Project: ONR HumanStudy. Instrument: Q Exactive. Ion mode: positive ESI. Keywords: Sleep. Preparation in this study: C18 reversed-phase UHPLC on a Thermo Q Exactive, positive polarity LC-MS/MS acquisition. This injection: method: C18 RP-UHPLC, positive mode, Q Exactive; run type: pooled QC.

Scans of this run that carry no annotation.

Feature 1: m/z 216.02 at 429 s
80.948 17
90.977 6
148.977 7
160.977 4
162.993 7
164.991 4
193.003 100
194.007 7
195.001 33
216.019 14

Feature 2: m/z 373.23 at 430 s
62.982 14
89.060 4
90.977 100
95.086 4
109.102 4
170.965 11
238.953 5
283.266 6
327.226 80
328.230 21

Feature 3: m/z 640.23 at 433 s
57.071 3
83.086 2
237.079 100
238.080 21
239.081 4
255.235 3
283.262 33
284.265 6
311.298 4

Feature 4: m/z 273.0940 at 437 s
62.983 3
118.972 8
150.103 8
193.006 3
228.888 4
228.909 100
233.079 5
251.901 3
251.925 63
273.094 80

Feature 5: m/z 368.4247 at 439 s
57.071 3
60.082 4
80.949 5
90.977 5
295.938 4
324.290 4
324.325 88
325.328 17
345.962 8
368.425 100

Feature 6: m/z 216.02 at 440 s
80.948 21
90.977 6
148.977 7
160.977 4
162.993 7
164.991 3
193.003 100
194.007 6
195.001 34
216.019 13

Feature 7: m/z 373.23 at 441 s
62.982 10
80.949 4
90.977 100
95.086 4
135.118 5
170.966 15
184.983 4
283.266 3
327.226 74
328.229 20

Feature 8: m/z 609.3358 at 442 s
73.047 13
91.057 39
239.095 24
255.231 18
283.262 100
285.008 22
299.061 20
311.293 19
355.069 42
609.338 23

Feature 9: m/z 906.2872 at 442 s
59.061 100
60.056 68
90.977 6
111.135 3
158.966 13
226.955 13
303.098 4
358.204 4
437.163 3
543.620 4

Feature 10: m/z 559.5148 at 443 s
82.945 4
89.060 3
90.977 13
135.005 14
150.999 12
151.098 3
255.236 5
283.267 15
284.270 4
559.515 100

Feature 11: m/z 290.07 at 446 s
89.060 11
125.999 12
151.124 5
163.020 12
239.911 5
265.042 20
267.058 100
268.061 16
268.955 13
269.056 37

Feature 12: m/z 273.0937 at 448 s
80.948 4
118.972 10
150.103 7
210.901 2
216.022 5
228.888 4
228.909 100
251.901 3
251.925 67
273.094 98

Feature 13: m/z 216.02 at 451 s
80.948 24
90.977 7
148.977 7
160.977 4
162.993 6
164.991 4
193.003 100
194.005 6
195.002 33
216.019 12

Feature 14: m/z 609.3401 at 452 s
73.047 25
91.057 57
135.003 30
167.055 23
239.095 35
283.262 100
285.009 28
299.061 34
355.069 67
609.338 47

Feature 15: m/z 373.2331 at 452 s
62.982 5
90.976 100
95.086 5
170.965 7
238.951 5
270.953 4
283.264 4
327.227 88
328.236 22
373.232 28

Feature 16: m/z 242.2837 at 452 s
90.977 22
106.950 6
107.967 87
142.161 8
148.977 12
158.964 6
193.003 30
221.035 9
226.180 7
242.284 100

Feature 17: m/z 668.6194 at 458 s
57.070 7
71.086 4
95.086 4
283.233 5
283.262 92
284.265 19
311.293 100
312.297 35
339.228 8
668.618 11

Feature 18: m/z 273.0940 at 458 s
62.982 4
80.948 8
118.972 7
150.105 4
216.022 4
228.878 4
228.888 5
228.909 100
251.925 67
273.094 70

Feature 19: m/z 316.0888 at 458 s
80.948 28
90.978 12
148.977 26
181.949 15
269.922 24
275.063 20
277.067 12
293.073 100
294.077 16
295.077 41

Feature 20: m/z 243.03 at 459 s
90.977 10
107.967 41
148.977 39
150.975 13
162.993 8
193.003 100
195.002 32
199.004 9
221.034 11
243.030 80

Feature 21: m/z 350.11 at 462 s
227.035 7
228.019 4
229.018 5
268.034 5
268.061 100
269.064 14
270.059 32
309.087 37
310.092 7
311.085 12

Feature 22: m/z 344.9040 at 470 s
208.883 52
226.894 67
253.880 100
254.882 43
256.878 44
276.900 31
280.865 68
281.879 35
298.870 88
300.867 88

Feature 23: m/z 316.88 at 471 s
208.884 55
248.881 38
248.904 64
253.880 55
265.871 100
267.895 78
276.874 47
293.870 75
294.882 69
295.891 39

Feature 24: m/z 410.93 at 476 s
84.960 10
90.948 16
176.943 8
206.978 13
207.976 100
253.884 27
281.877 9
310.848 8
360.932 32
387.921 24

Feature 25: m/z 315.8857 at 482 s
226.896 28
240.913 38
248.904 36
265.874 53
265.904 34
266.916 31
281.865 31
293.867 100
293.902 34
294.876 36

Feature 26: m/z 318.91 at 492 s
84.960 13
210.900 24
214.897 26
228.911 13
249.887 12
253.883 12
256.912 30
267.897 100
285.898 23
295.894 35
